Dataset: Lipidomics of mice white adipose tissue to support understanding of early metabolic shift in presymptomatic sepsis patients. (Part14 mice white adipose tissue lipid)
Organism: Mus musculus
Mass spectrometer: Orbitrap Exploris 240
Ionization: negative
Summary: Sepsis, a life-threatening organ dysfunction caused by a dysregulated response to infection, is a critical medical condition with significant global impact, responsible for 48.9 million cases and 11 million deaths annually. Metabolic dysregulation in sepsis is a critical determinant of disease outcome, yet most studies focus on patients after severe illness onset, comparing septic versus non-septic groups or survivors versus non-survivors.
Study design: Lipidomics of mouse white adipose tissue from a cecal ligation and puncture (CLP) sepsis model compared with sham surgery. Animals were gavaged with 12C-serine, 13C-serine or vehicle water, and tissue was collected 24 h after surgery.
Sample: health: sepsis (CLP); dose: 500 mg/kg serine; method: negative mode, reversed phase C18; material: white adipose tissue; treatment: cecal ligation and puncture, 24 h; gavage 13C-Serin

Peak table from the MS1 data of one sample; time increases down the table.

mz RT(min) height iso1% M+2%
1028.192 13.08 6.2e5 - -
610.541 13.08 3.8e5 51 19
1102.088 13.08 3.4e5 59 48
1100.089 13.08 3.0e5 100 -
1110.117 13.08 2.5e5 83 69
607.328 13.08 1.1e5 - -
1030.192 13.09 5.5e5 74 33
1001.171 13.09 5.4e5 89 -
504.135 13.09 2.0e5 37 25
616.224 13.09 1.5e5 39 59
308.908 13.09 1.4e5 - -
626.253 13.09 9.8e4 - -
1003.170 13.10 6.0e5 64 46
1139.154 13.10 3.8e5 75 85
502.138 13.10 3.6e5 - -
493.242 13.10 3.3e5 36 -
1063.136 13.10 1.8e5 78 52
1061.138 13.10 1.5e5 88 -
803.105 13.11 3.8e5 - -
805.104 13.11 2.5e5 54 24
796.348 13.11 1.8e5 71 99
859.625 13.11 1.5e5 30 -
775.347 13.12 2.6e5 53 70
748.503 13.12 2.1e5 - -
1016.198 13.12 2.0e5 55 -
896.154 13.12 1.7e5 60 -
750.345 13.12 1.6e5 53 -
937.111 13.12 1.2e5 42 -
829.643 13.13 2.4e5 55 -
671.483 13.13 1.6e5 - -
496.103 13.13 1.4e5 - -
371.901 13.13 1.2e5 - -
760.375 13.13 1.0e5 - -
753.474 13.14 6.9e5 44 13
728.559 13.14 3.9e5 43 -
691.424 13.14 2.2e5 64 -
1308.870 13.14 1.9e5 - -
265.148 13.14 1.7e5 - -
248.849 13.14 1.5e5 - -
226.966 13.14 1.4e5 - -
718.539 13.14 1.3e5 - -
491.359 13.15 7.6e5 - -
339.200 13.15 6.8e5 21 -
421.226 13.15 6.3e5 28 -
1118.209 13.15 5.9e5 64 29
440.889 13.15 4.1e5 - -
1318.899 13.15 3.2e5 80 -
372.901 13.15 2.8e5 - -
377.273 13.15 2.1e5 - -
248.900 13.15 2.1e5 - -
1299.974 13.15 2.1e5 73 -
449.312 13.15 1.8e5 - -
246.853 13.15 1.7e5 - -
291.200 13.15 1.6e5 - -
572.432 13.15 1.6e5 - -
1027.246 13.15 1.4e5 - -
250.847 13.15 1.3e5 - -
1223.185 13.15 1.3e5 98 52
594.547 13.15 1.2e5 - -
305.216 13.15 1.2e5 - -
1026.245 13.15 1.2e5 - -
1146.095 13.15 1.2e5 - -
493.111 13.15 1.1e5 - -
309.174 13.15 1.1e5 - -
581.526 13.15 1.0e5 - -
1148.093 13.15 1.0e5 - -
393.172 13.15 9.8e4 - -
242.943 13.16 8.2e5 - -
782.427 13.16 5.7e5 51 -
637.505 13.16 3.9e5 - -
1179.178 13.16 2.7e5 - -
277.184 13.16 2.1e5 - -
1235.145 13.16 2.0e5 116 -
293.179 13.16 1.9e5 - -
1285.007 13.16 1.8e5 - -
312.172 13.16 1.3e5 - -
683.172 13.16 1.2e5 - -
508.876 13.18 2.4e5 - -
737.389 13.18 1.5e5 - -
203.074 13.20 5.2e5 - -
378.918 13.20 5.1e5 - -
1125.267 13.21 5.0e5 103 110
310.931 13.21 4.0e5 - -
1143.160 13.21 3.9e5 - -
936.112 13.21 2.8e5 - -
877.210 13.22 4.6e5 - -
803.197 13.22 4.2e5 - -
201.071 13.22 4.1e5 - -
1145.161 13.22 3.8e5 - -
879.213 13.22 3.4e5 - -
227.493 13.22 3.4e5 - -
858.622 13.23 6.6e5 58 -
752.560 13.23 5.5e5 57 -
1100.428 13.23 5.2e5 - -
227.495 13.23 3.7e5 - -
803.105 13.24 8.2e5 75 82
288.936 13.24 4.3e5 - -
492.109 13.25 7.1e5 - -
494.106 13.25 5.6e5 - -
880.529 13.25 5.2e5 - -
1380.957 13.25 5.1e5 76 -
779.488 13.26 5.6e5 56 -
297.153 13.26 5.0e5 - -
377.273 13.26 3.0e5 - -
951.160 13.26 2.5e5 - -
226.966 13.26 2.3e5 - -
770.570 13.27 7.9e5 39 -
782.352 13.27 6.5e5 45 -
662.572 13.27 4.0e5 - -
265.148 13.27 2.3e5 - -
949.163 13.27 2.1e5 - -
522.195 13.27 1.8e5 - -
838.557 13.27 1.4e5 - -
995.079 13.27 1.2e5 - -
951.230 13.27 1.1e5 - -
248.960 13.28 8.1e5 - -
680.510 13.28 4.9e5 - -
1179.183 13.28 4.6e5 - -
764.559 13.28 2.6e5 - -
1222.186 13.28 2.6e5 95 -
1185.733 13.28 2.5e5 71 -
774.518 13.28 2.1e5 - -
239.903 13.28 1.7e5 - -
581.526 13.28 1.4e5 - -
1352.005 13.28 1.4e5 - -
344.885 13.28 1.1e5 - -
952.232 13.28 1.1e5 - -
843.660 13.30 5.2e5 62 -
239.949 13.30 2.8e5 - -
1325.306 13.30 2.1e5 - -
1221.186 13.30 1.8e5 - -
371.900 13.30 1.7e5 - -
576.863 13.30 1.5e5 - -
801.363 13.30 1.5e5 - -
433.871 13.30 1.1e5 - -
1161.218 13.31 7.8e5 98 105
950.164 13.31 2.6e5 - -
778.574 13.31 2.1e5 56 -
724.517 13.31 1.7e5 - -
365.884 13.31 1.4e5 - -
794.571 13.32 1.8e5 45 -
911.645 13.32 1.2e5 - -
885.631 13.32 1.2e5 76 -
820.586 13.32 1.2e5 - -
1184.124 13.32 1.1e5 - -
1040.213 13.32 1.1e5 99 -
857.675 13.33 6.9e5 57 18
817.644 13.33 6.6e5 49 14
1081.187 13.33 6.3e5 - -
1182.124 13.33 3.5e5 - -
493.242 13.33 3.2e5 33 -
1001.171 13.33 3.0e5 - -
1004.169 13.33 2.8e5 77 -
1083.186 13.33 1.9e5 50 -
1179.126 13.33 1.8e5 - -
1089.238 13.33 1.7e5 - -
502.138 13.34 3.0e5 - -
875.685 13.34 2.5e5 50 -
852.656 13.34 2.0e5 66 -
299.002 13.34 1.9e5 - -
925.662 13.34 1.4e5 - -
607.328 13.34 1.3e5 43 -
255.822 13.35 1.3e5 - -
210.950 13.36 2.1e5 - -
256.955 13.37 1.9e5 - -
688.589 13.38 1.9e5 59 -
749.382 13.38 1.5e5 - -
737.557 13.38 1.4e5 35 -
608.193 13.38 1.2e5 - -
229.874 13.38 1.2e5 - -
1237.145 13.38 1.2e5 110 -
935.112 13.39 3.6e5 - -
221.842 13.39 2.9e5 - -
677.544 13.39 1.9e5 64 -
747.385 13.39 1.2e5 - -
729.552 13.39 1.1e5 - -
757.413 13.39 1.1e5 - -
609.557 13.40 5.7e5 45 17
740.340 13.40 2.4e5 52 -
1289.171 13.40 2.2e5 122 -
504.135 13.40 2.2e5 25 -
626.548 13.40 1.9e5 59 -
217.866 13.40 1.8e5 - -
669.512 13.40 1.4e5 - -
606.195 13.40 1.2e5 - -
1229.205 13.41 6.4e5 - -
873.669 13.41 4.8e5 67 -
846.622 13.41 3.6e5 46 -
742.338 13.41 2.9e5 33 28
1151.189 13.41 2.8e5 - -
1180.204 13.41 2.6e5 66 33
1017.197 13.41 2.4e5 - -
1170.084 13.41 2.1e5 115 85
1165.215 13.41 1.9e5 - -
599.529 13.41 1.7e5 53 -
221.889 13.41 1.3e5 - -
954.125 13.41 1.3e5 - -
1024.178 13.41 1.1e5 - -
259.934 13.41 1.1e5 - -
227.894 13.41 1.0e5 - -
